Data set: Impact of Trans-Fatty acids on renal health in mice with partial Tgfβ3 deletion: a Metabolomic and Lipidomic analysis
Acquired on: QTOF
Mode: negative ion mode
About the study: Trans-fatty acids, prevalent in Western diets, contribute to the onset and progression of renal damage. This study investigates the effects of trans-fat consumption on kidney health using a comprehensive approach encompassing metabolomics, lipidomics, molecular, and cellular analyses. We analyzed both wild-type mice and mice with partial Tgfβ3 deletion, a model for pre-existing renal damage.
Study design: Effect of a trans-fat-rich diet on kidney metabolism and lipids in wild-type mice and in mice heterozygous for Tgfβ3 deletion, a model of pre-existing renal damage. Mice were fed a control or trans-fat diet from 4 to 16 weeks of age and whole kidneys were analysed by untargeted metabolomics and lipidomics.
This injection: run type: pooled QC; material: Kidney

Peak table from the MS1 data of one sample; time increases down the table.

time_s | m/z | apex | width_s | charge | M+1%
1932 | 792.857 | 1.2e3 | 32 | - | -
1933 | 452.922 | 2.9e3 | 40 | - | -
1933 | 802.811 | 1.3e3 | 40 | - | -
1934 | 870.799 | 1.0e3 | 38 | - | -
1935 | 530.867 | 1.6e3 | 102 | - | -
1937 | 196.920 | 1.4e3 | 214 | - | -
1937 | 178.911 | 1.1e3 | 17 | - | -
1938 | 734.826 | 1.6e3 | 43 | - | -
1939 | 598.852 | 1.9e3 | 53 | - | -
1939 | 736.824 | 1.1e3 | 30 | - | -
1939 | 744.781 | 9.3e2 | 37 | - | -
1940 | 810.962 | 1.0e3 | 41 | - | -
1941 | 602.849 | 1.0e3 | 36 | - | -
1942 | 224.998 | 1.0e3 | 20 | - | -
1942 | 806.968 | 9.3e2 | 34 | - | -
1943 | 104.954 | 1.0e3 | 42 | - | -
1944 | 464.878 | 1.7e3 | 30 | - | -
1945 | 106.926 | 1.5e3 | 24 | - | -
1945 | 668.838 | 1.3e3 | 28 | - | -
1945 | 534.861 | 9.4e2 | 35 | - | -
1945 | 213.015 | 9.2e2 | 49 | - | -
1946 | 814.769 | 1.0e3 | 31 | - | -
1947 | 398.886 | 2.7e3 | 26 | - | -
1947 | 748.780 | 1.1e3 | 32 | - | -
1948 | 600.852 | 1.6e3 | 24 | - | -
1948 | 678.795 | 1.4e3 | 29 | - | -
1948 | 746.783 | 1.1e3 | 30 | - | -
1948 | 174.877 | 1.0e3 | 12 | - | -
1949 | 680.794 | 1.3e3 | 26 | - | -
1949 | 760.967 | 1.2e3 | 48 | - | -
1949 | 466.873 | 1.1e3 | 36 | - | -
1950 | 1036.992 | 1.4e3 | 164 | - | -
1951 | 330.898 | 2.4e3 | 34 | - | -
1951 | 532.865 | 1.3e3 | 29 | - | -
1951 | 610.808 | 1.3e3 | 33 | - | -
1951 | 148.940 | 1.3e3 | 29 | - | -
1951 | 141.890 | 1.1e3 | 49 | - | -
1951 | 147.893 | 1.0e3 | 39 | - | -
1951 | 546.816 | 1.0e3 | 27 | - | -
1952 | 474.834 | 2.3e3 | 24 | - | -
